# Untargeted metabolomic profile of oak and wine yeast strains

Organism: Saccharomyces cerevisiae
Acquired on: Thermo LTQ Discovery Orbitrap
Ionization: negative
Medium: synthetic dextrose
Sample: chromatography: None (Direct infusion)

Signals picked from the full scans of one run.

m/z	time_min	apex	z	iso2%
655.821	0.06	3.5e5	-	-
96.960	0.07	1.7e6	-	-
655.871	0.07	2.4e5	3	-
81.652	0.07	2.6e4	-	-
655.613	0.08	3.8e5	-	-
173.105	0.08	8.6e4	-	-
164.011	0.08	6.6e4	-	-
96.970	0.09	4.4e5	-	-
338.989	0.09	1.9e5	-	-
326.587	0.09	1.6e5	-	-
259.022	0.09	1.1e5	-	-
369.039	0.09	1.1e5	-	-
163.969	0.09	7.7e4	-	-
326.577	0.09	4.9e4	-	-
356.990	0.09	4.7e4	-	-
216.897	0.09	4.1e4	-	-
321.222	0.09	3.2e4	-	-
655.836	0.10	4.0e5	-	-
314.864	0.10	1.1e5	-	-
163.962	0.10	9.4e4	-	-
72.874	0.10	7.7e4	-	-
299.006	0.10	3.4e4	-	-
163.946	0.10	1.1e5	-	-
485.887	0.11	4.4e4	-	-
656.615	0.11	3.1e4	-	-
655.386	0.12	3.3e5	-	-
163.904	0.12	8.1e4	-	-
292.895	0.12	4.7e4	-	-
655.907	0.13	4.1e5	-	-
655.594	0.13	3.1e5	-	-
71.014	0.13	2.5e5	-	-
326.622	0.13	2.0e5	-	-
171.139	0.13	1.8e5	-	-
253.217	0.13	1.2e5	-	-
297.153	0.13	1.2e5	-	-
466.773	0.13	9.5e4	-	-
370.803	0.13	8.9e4	-	-
299.259	0.13	7.3e4	-	-
196.932	0.13	5.5e4	-	-
679.629	0.13	5.3e4	-	-
163.863	0.13	4.9e4	-	-
272.089	0.13	3.7e4	-	-
314.877	0.13	3.2e4	-	-
87.045	0.13	3.1e4	-	-
496.047	0.13	3.0e4	-	-
98.956	0.14	5.8e5	-	-
656.174	0.14	3.0e5	-	-
656.201	0.14	1.7e5	-	-
352.833	0.14	1.3e5	-	-
199.170	0.14	1.2e5	-	-
271.228	0.14	1.1e5	-	-
97.960	0.14	8.3e4	-	-
163.995	0.14	5.9e4	-	-
164.048	0.14	5.5e4	-	-
332.847	0.14	5.2e4	-	-
195.927	0.14	4.8e4	-	-
488.755	0.14	4.6e4	-	-
218.905	0.14	3.4e4	-	-
157.124	0.14	2.7e4	-	-
96.960	0.14	1.2e7	-	-
194.928	0.14	3.2e6	-	-
227.202	0.14	1.3e6	1	-
79.958	0.14	1.2e6	-	-
255.233	0.14	7.3e5	1	-
89.025	0.14	4.9e5	-	-
216.910	0.14	3.5e5	-	-
330.851	0.14	3.1e5	-	-
311.169	0.14	2.8e5	1	-
91.040	0.14	2.7e5	-	-
196.923	0.14	2.2e5	-	-
325.184	0.14	2.0e5	1	-
59.014	0.14	1.8e5	-	-
119.035	0.14	1.5e5	-	-
234.878	0.14	1.4e5	-	-
78.959	0.14	1.3e5	-	-
265.148	0.14	8.9e4	-	-
339.200	0.14	6.7e4	-	-
72.869	0.14	5.8e4	-	-
111.009	0.14	4.5e4	-	-
164.000	0.14	4.3e4	-	-
428.819	0.14	3.8e4	-	-
326.572	0.14	3.6e4	-	-
178.963	0.14	3.2e4	-	-
232.883	0.15	2.6e6	-	-
281.248	0.15	1.2e5	-	-
234.883	0.15	1.1e5	-	-
163.915	0.15	9.4e4	-	-
102.056	0.15	9.3e4	-	-
72.848	0.15	7.8e4	-	-
98.965	0.15	7.5e4	-	-
163.900	0.15	5.8e4	-	-
163.956	0.16	6.2e4	-	-
215.033	0.16	6.0e4	-	-
81.953	0.16	4.2e4	-	-
143.046	0.16	3.0e4	-	-
96.960	0.17	1.1e7	-	-
504.729	0.17	1.2e5	-	-
87.009	0.17	8.8e4	-	-
72.829	0.17	4.9e4	-	-
368.807	0.18	4.3e5	-	-
655.229	0.18	2.1e5	1	-
655.262	0.18	1.5e5	-	-
72.834	0.18	5.1e4	-	-
118.051	0.18	4.7e4	-	-
506.726	0.18	4.5e4	-	-
75.009	0.18	3.4e4	-	-
163.867	0.18	7.0e4	-	-
404.044	0.18	6.1e4	-	-
163.879	0.18	6.0e4	-	-
72.822	0.18	5.9e4	-	-
655.929	0.19	2.6e5	-	-
656.114	0.19	1.0e5	-	-
163.965	0.19	7.1e4	-	-
116.072	0.19	6.4e4	-	-
72.871	0.19	4.2e4	-	-
655.526	0.20	3.6e5	3	-
495.042	0.20	2.0e5	-	-
656.015	0.20	1.7e5	-	-
206.937	0.20	1.1e5	-	-
163.889	0.20	6.7e4	-	-
88.041	0.20	4.7e4	-	-
452.899	0.20	4.4e4	-	-
254.865	0.20	4.0e4	-	-
655.479	0.21	4.2e5	-	-
232.893	0.21	3.3e5	-	-
450.902	0.21	2.0e5	-	-
306.076	0.21	1.4e5	-	-
224.948	0.21	1.3e5	-	-
163.893	0.21	8.4e4	-	-
130.088	0.21	6.3e4	-	-
421.227	0.21	6.1e4	-	-
72.827	0.21	6.1e4	-	-
118.942	0.21	3.0e4	-	-
277.023	0.22	7.6e5	1	-
194.937	0.22	6.7e5	-	-
96.970	0.22	5.1e5	-	-
655.441	0.22	3.0e5	-	-
655.296	0.22	2.5e5	1	-
314.979	0.22	2.5e5	-	-
163.903	0.22	1.2e5	-	-
72.849	0.22	7.2e4	-	-
163.875	0.22	6.9e4	-	-
72.837	0.22	5.8e4	-	-
72.847	0.22	5.6e4	-	-
280.985	0.22	5.5e4	-	-
272.056	0.22	5.4e4	-	-
216.919	0.22	4.3e4	-	-
326.613	0.22	2.2e5	-	-
163.907	0.22	1.0e5	-	-
132.031	0.22	9.4e4	-	-
163.922	0.22	8.0e4	-	-
244.893	0.22	5.7e4	-	-
434.928	0.22	5.0e4	-	-
785.426	0.22	4.6e4	-	-
127.052	0.22	4.4e4	-	-
326.110	0.22	3.4e4	-	-
655.669	0.23	5.3e5	-	-
406.763	0.23	4.7e4	-	-
81.654	0.23	2.3e4	-	-
277.033	0.24	4.7e5	1	-
145.062	0.24	4.2e5	-	-
59.014	0.24	1.6e5	-	-
325.125	0.24	1.5e5	-	-
270.839	0.24	1.4e5	-	-
254.958	0.24	1.0e5	-	-
72.842	0.24	8.0e4	-	-
308.795	0.24	5.1e4	-	-
183.018	0.24	4.7e4	-	-
72.830	0.24	4.1e4	-	-
179.056	0.25	6.2e5	1	-
655.372	0.25	4.1e5	-	-
146.046	0.25	3.1e5	-	-
168.991	0.25	1.3e5	-	-
163.831	0.25	9.0e4	-	-
163.835	0.25	8.2e4	-	-
72.815	0.25	8.1e4	-	-
232.902	0.25	7.8e4	-	-
163.841	0.25	7.0e4	-	-
163.859	0.25	6.8e4	-	-
72.824	0.25	5.7e4	-	-
532.998	0.25	4.9e4	-	-
163.791	0.25	3.7e4	-	-
224.957	0.25	3.7e4	-	-
289.033	0.25	3.7e4	-	-
395.247	0.25	2.9e4	-	-
655.265	0.26	4.2e5	3	-
134.916	0.26	2.1e5	-	-
163.812	0.26	1.2e5	-	-
163.856	0.26	8.1e4	-	-
72.807	0.26	7.2e4	-	-
654.872	0.26	7.0e4	-	-
72.805	0.26	6.4e4	-	-
163.853	0.26	6.0e4	-	-
163.795	0.26	5.8e4	-	-
72.810	0.26	5.8e4	-	-
163.823	0.26	5.4e4	-	-
72.821	0.26	5.3e4	-	-
72.794	0.26	5.3e4	-	-
72.801	0.26	5.2e4	-	-
72.804	0.26	4.3e4	-	-
